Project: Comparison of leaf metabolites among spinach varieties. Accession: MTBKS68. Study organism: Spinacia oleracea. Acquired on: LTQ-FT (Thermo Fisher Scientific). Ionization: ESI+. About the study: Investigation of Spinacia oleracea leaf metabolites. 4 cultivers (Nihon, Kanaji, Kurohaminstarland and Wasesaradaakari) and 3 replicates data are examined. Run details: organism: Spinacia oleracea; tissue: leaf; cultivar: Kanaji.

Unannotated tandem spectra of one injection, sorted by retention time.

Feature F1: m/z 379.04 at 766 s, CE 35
309.99; 32
310.99; 100

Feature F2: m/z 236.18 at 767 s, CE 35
86.30; 100
87.31; 13
166.14; 3

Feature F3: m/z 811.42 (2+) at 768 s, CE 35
666.16; 15
666.99; 4
680.40; 62
681.41; 3
722.84; 12
723.49; 3
728.14; 5
736.91; 100
737.90; 6
788.53; 19
793.26; 5
794.03; 7
995.43; 2
1065.36; 5
1066.46; 6
1067.41; 3
1164.49; 8
1165.54; 18
1166.55; 3
1221.52; 3
1222.56; 8
1223.70; 3
1359.62; 2

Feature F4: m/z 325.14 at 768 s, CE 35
118.25; 2
145.21; 100
163.17; 10
268.20; 36
269.22; 8

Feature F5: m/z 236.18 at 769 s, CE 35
86.27; 100
87.30; 13
166.21; 3

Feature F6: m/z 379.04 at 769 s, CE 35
310.02; 32
310.98; 100

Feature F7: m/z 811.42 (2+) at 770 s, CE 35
308.16; 3
439.16; 2
538.12; 2
666.42; 19
671.92; 2
680.24; 72
680.99; 19
722.83; 18
723.46; 4
727.96; 7
736.70; 100
737.42; 38
764.34; 2
788.53; 25
793.55; 11
794.30; 4
802.07; 2
994.44; 3
995.31; 5
1065.48; 5
1066.54; 11
1067.50; 5
1164.46; 9
1165.49; 17
1166.50; 6
1221.47; 3
1222.53; 11
1223.50; 3

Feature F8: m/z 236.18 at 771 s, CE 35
86.28; 100
87.27; 14
166.18; 3

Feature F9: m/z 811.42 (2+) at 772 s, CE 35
308.29; 3
538.27; 3
666.20; 16
666.93; 3
672.16; 3
680.35; 68
681.43; 3
722.96; 18
728.07; 9
729.02; 2
736.77; 100
737.44; 32
788.45; 21
793.28; 5
794.13; 6
801.79; 2
994.51; 3
995.43; 3
1065.53; 5
1066.48; 7
1067.52; 3
1164.52; 8
1165.60; 21
1166.56; 4
1221.54; 2
1222.55; 7
1223.65; 3
1359.70; 2

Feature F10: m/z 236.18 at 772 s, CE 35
86.31; 100
87.29; 13
166.21; 2

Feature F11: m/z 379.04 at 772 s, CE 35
310.16; 46
311.00; 100

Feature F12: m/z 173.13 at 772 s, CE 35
59.38; 19
69.34; 43
77.15; 10
81.21; 12
95.31; 7
99.23; 39
113.21; 8
114.17; 7
115.10; 14
116.16; 4
117.25; 14
127.14; 24
128.16; 7
129.02; 12
130.45; 10
131.35; 49
132.19; 89
143.98; 4
145.26; 28
150.02; 9
150.93; 3
152.43; 100
155.13; 94
156.10; 47
158.47; 11
161.21; 9
164.09; 50
164.78; 5

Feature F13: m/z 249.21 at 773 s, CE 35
86.51; 2
101.25; 6
114.60; 13
115.27; 28
117.12; 12
132.28; 11
138.92; 2
159.07; 3
171.49; 3
172.49; 11
173.12; 100
175.16; 7
189.01; 7
193.26; 4
203.12; 26
211.95; 4
218.41; 3
219.29; 3
225.65; 3
230.98; 19
234.10; 4
237.19; 2
239.84; 4

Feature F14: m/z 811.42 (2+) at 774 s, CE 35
658.02; 2
666.19; 12
666.79; 4
680.21; 55
680.99; 14
722.75; 11
723.48; 5
728.10; 7
736.81; 100
737.50; 23
788.45; 19
789.41; 2
793.71; 11
802.09; 2
994.45; 3
995.40; 4
1065.46; 4
1066.48; 8
1067.53; 3
1164.51; 9
1165.53; 17
1166.58; 5
1221.55; 3
1222.57; 7

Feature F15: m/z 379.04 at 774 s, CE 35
310.01; 31
311.00; 100

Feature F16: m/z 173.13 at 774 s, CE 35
59.45; 23
69.32; 30
89.44; 10
95.31; 8
99.27; 32
112.99; 5
115.00; 6
116.30; 8
117.29; 24
127.13; 5
128.19; 14
130.40; 12
131.42; 29
132.26; 100
143.17; 13
145.22; 26
146.26; 8
150.30; 31
152.39; 75
155.15; 97
156.16; 36
158.37; 9
161.09; 25
164.14; 40

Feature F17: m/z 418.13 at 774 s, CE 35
134.27; 5
136.29; 2
152.22; 18
170.14; 27
332.10; 31
338.20; 8
356.23; 49
374.13; 100
400.14; 65

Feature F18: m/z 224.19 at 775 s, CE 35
116.15; 4
128.33; 2
133.22; 3
146.26; 6
154.18; 5
165.13; 11
167.31; 4
168.88; 2
170.41; 5
178.22; 7
179.18; 3
182.12; 8
183.11; 23
184.67; 4
187.89; 7
192.94; 6
195.12; 5
196.07; 6
200.76; 11
203.03; 6
206.50; 34
207.30; 100
208.23; 11
215.35; 13

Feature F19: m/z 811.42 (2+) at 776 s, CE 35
308.23; 3
538.32; 3
665.97; 7
666.58; 10
671.88; 2
679.75; 9
680.38; 53
681.48; 3
722.26; 4
722.87; 12
723.53; 7
727.80; 4
736.78; 100
737.47; 30
788.55; 26
793.52; 12
794.43; 3
994.31; 3
995.47; 3
996.51; 2
1065.41; 4
1066.45; 7
1164.62; 7
1165.49; 16
1166.62; 6
1221.67; 3
1222.55; 7
1223.60; 2

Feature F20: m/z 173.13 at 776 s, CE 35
57.30; 17
59.30; 35
59.92; 3
69.32; 64
77.19; 21
95.26; 18
99.19; 59
115.46; 27
117.23; 23
127.06; 20
128.19; 12
130.66; 20
131.37; 56
132.21; 100
143.21; 23
145.26; 52
148.96; 2
150.12; 25
151.11; 24
152.19; 53
153.16; 4
155.09; 88
156.28; 31
158.43; 25
160.84; 10
164.17; 48
164.81; 7
173.17; 2

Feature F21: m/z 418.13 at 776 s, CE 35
134.13; 6
136.17; 4
152.16; 17
170.15; 26
332.15; 29
338.07; 9
356.14; 44
374.15; 100
400.08; 59

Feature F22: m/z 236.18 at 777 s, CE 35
86.27; 100
87.25; 16
166.27; 3

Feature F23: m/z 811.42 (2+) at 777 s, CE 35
308.30; 3
456.16; 2
538.24; 2
666.31; 15
667.15; 3
680.19; 52
680.92; 19
682.03; 2
722.76; 15
723.58; 6
727.99; 6
736.75; 100
737.49; 32
788.29; 14
788.96; 12
793.52; 13
794.48; 4
802.00; 3
994.49; 2
995.50; 3
1065.41; 4
1066.55; 9
1164.52; 9
1165.53; 19
1166.52; 5
1221.50; 2
1222.59; 8
1223.52; 2

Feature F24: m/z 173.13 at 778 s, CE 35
69.20; 78
81.30; 20
99.20; 59
111.08; 3
114.16; 12
117.16; 15
127.24; 29
129.24; 13
130.32; 14
131.40; 58
132.20; 100
134.04; 4
137.12; 5
141.11; 7
145.25; 43
150.20; 62
151.22; 12
152.39; 42
155.22; 91
156.24; 66
159.02; 11
160.17; 2
161.01; 7
164.28; 58

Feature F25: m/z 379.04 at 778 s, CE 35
310.01; 29
311.05; 100

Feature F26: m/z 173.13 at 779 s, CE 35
57.37; 13
59.21; 21
69.29; 44
81.26; 21
99.18; 69
101.21; 12
115.26; 7
117.36; 9
127.21; 35
128.27; 10
130.35; 21
131.36; 43
132.23; 50
133.97; 4
136.98; 5
143.25; 7
145.27; 23
150.13; 28
152.17; 100
152.83; 7
155.22; 72
156.13; 31
157.04; 7
159.20; 3
160.84; 38
164.06; 52

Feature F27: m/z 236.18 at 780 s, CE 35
86.29; 100
87.29; 13
166.19; 3

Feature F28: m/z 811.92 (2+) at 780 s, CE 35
308.21; 3
658.07; 3
666.18; 8
667.05; 15
671.61; 3
680.25; 30
680.94; 42
722.78; 5
723.50; 13
728.16; 6
729.07; 4
736.79; 54
737.51; 100
738.56; 3
788.96; 30
794.00; 11
794.96; 4
802.38; 3
1065.43; 4
1066.53; 6
1067.67; 4
1164.71; 5
1165.58; 14
1166.50; 16
1221.54; 3
1222.63; 8
1223.49; 7
1224.59; 3

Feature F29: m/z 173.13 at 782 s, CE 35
59.50; 9
69.33; 41
99.25; 25
100.40; 10
115.16; 10
117.22; 22
127.21; 25
128.19; 9
129.18; 9
130.13; 7
131.21; 29
132.26; 61
141.11; 4
145.25; 23
150.22; 95
152.19; 100
155.11; 78
156.27; 36
157.82; 5
158.91; 3
160.59; 13
161.24; 12
164.07; 41
164.79; 3
173.04; 3

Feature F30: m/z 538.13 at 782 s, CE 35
231.11; 7
306.07; 16
317.04; 7
334.02; 100
409.08; 58
520.11; 11

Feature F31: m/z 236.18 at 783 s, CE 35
86.26; 100
87.30; 13
166.25; 2

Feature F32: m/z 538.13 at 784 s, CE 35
231.19; 9
306.06; 14
317.07; 6
334.01; 100
408.97; 62
520.08; 12

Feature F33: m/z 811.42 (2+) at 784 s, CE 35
665.77; 4
666.55; 9
680.28; 54
681.09; 12
722.83; 13
723.74; 2
727.86; 5
728.62; 3
736.81; 100
737.54; 20
788.50; 21
793.19; 5
794.03; 5
995.35; 3
1065.40; 5
1066.39; 5
1067.61; 3
1164.44; 7
1165.46; 18
1166.62; 5
1221.65; 4
1222.59; 10
1223.68; 2
1359.59; 2

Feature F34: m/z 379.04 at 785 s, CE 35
309.96; 33
310.96; 100

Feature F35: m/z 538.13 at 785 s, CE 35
231.12; 7
306.00; 15
317.16; 6
334.01; 100
409.02; 64
520.12; 11

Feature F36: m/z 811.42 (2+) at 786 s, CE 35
308.26; 4
439.29; 2
626.19; 2
666.18; 23
667.04; 5
679.81; 24
680.47; 67
722.67; 19
723.43; 4
728.00; 9
736.44; 69
737.06; 100
737.91; 3
788.28; 23
789.03; 6
793.20; 10
794.02; 9
801.58; 3
994.47; 5
995.42; 4
1065.49; 8
1066.52; 9
1164.47; 18
1165.50; 22
1166.50; 7
1221.55; 7
1222.49; 10
1223.42; 3

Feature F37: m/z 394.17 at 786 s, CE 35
151.20; 3
168.22; 2
179.27; 6
181.12; 4
197.16; 16
232.18; 4
291.12; 5
309.99; 2
319.11; 100
341.03; 3
347.82; 3
358.01; 6
358.87; 4
376.19; 6
384.76; 10

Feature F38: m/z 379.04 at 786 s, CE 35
309.92; 33
310.94; 100

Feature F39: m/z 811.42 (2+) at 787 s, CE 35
308.26; 3
666.29; 20
671.57; 4
680.22; 64
680.97; 14
722.47; 3
723.19; 14
727.91; 4
736.73; 100
737.43; 34
788.41; 21
793.65; 12
794.38; 3
801.80; 3
994.57; 4
995.51; 5
1065.40; 4
1066.43; 9
1067.49; 3
1164.58; 11
1165.58; 21
1166.62; 6
1221.59; 4
1222.55; 10
1223.56; 5

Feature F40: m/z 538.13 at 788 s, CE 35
231.20; 7
306.03; 14
317.14; 7
333.98; 100
409.04; 60
473.81; 2
520.15; 12

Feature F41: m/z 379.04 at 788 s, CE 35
309.99; 31
311.04; 100

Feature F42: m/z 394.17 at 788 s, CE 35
179.02; 5
197.05; 5
319.04; 100
348.18; 2
375.69; 3
376.30; 5
384.76; 8

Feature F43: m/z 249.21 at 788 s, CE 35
86.27; 3
100.87; 2
115.06; 28
116.44; 6
117.31; 6
127.19; 3
129.09; 3
132.18; 8
133.20; 2
155.27; 3
173.05; 100
175.06; 7
189.10; 5
193.37; 3
203.10; 5
204.17; 3
220.57; 4
231.15; 25
234.23; 4
239.89; 3
240.95; 2
246.42; 2

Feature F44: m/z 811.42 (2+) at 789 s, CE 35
308.17; 3
666.13; 17
667.07; 3
680.29; 54
681.09; 10
722.85; 12
723.50; 3
727.72; 4
728.47; 4
736.77; 100
737.48; 32
780.03; 2
788.50; 22
793.63; 11
802.14; 6
995.57; 3
1065.53; 5
1066.51; 8
1164.55; 8
1165.61; 21
1166.63; 4
1221.43; 4
1222.56; 9
1359.65; 2

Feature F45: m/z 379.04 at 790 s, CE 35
309.92; 32
310.93; 100

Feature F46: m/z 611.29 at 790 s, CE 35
195.15; 12
196.09; 9
197.17; 6
236.13; 6
237.16; 4
238.11; 4
365.25; 5
366.22; 11
367.29; 9
368.14; 6
369.19; 11
370.12; 9
397.22; 41
398.23; 73
399.23; 84
435.47; 4
436.40; 6
437.23; 8
438.18; 9
448.18; 27
449.27; 79
450.17; 100
560.93; 5
562.07; 3
578.69; 13
579.36; 44
593.35; 7
594.19; 4

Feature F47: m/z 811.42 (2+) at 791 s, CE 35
308.20; 3
665.92; 6
666.56; 10
671.73; 2
680.21; 55
680.99; 13
722.83; 15
723.50; 5
727.50; 2
728.21; 7
736.73; 100
737.44; 32
788.32; 20
789.01; 5
793.64; 13
802.04; 4
994.57; 3
995.54; 4
1065.48; 6
1066.42; 7
1067.41; 3
1164.56; 8
1165.54; 20
1166.59; 7
1221.51; 5
1222.57; 8
1223.43; 2

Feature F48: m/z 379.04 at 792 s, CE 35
310.01; 32
310.98; 100

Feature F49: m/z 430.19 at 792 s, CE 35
165.17; 17
173.20; 11
182.20; 29
185.20; 19
215.01; 61
231.46; 10
232.39; 33
233.08; 100
250.74; 92
258.72; 15
262.88; 13
280.17; 29
280.93; 17
283.31; 12
295.05; 24
314.73; 15
315.81; 10
349.79; 19
367.14; 10
384.08; 13
392.95; 13
394.14; 74
394.82; 54
411.80; 37
412.54; 78
415.68; 11
421.04; 11
421.88; 14

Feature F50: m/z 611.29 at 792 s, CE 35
195.14; 12
196.19; 6
236.15; 7
237.29; 6
336.26; 3
349.27; 3
365.16; 5
366.28; 8
367.27; 8
368.36; 5
369.23; 7
370.26; 8
381.15; 3
397.20; 31
398.21; 53
399.29; 66
415.27; 4
436.53; 6
437.39; 6
438.13; 11
448.20; 18
449.21; 55
450.20; 100
576.70; 3
578.41; 6
579.33; 35
593.26; 6
594.26; 4

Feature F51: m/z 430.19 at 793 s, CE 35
165.22; 6
173.16; 15
182.22; 20
185.30; 11
214.43; 8
215.09; 51
231.11; 8
232.38; 23
233.01; 68
244.93; 8
250.14; 12
250.94; 64
257.85; 5
258.78; 9
262.63; 8
280.74; 42
294.19; 6
295.02; 13
314.29; 4
315.42; 7
383.96; 7
386.23; 5
393.75; 20
394.56; 100
411.57; 22
412.29; 27
412.94; 22
420.83; 23
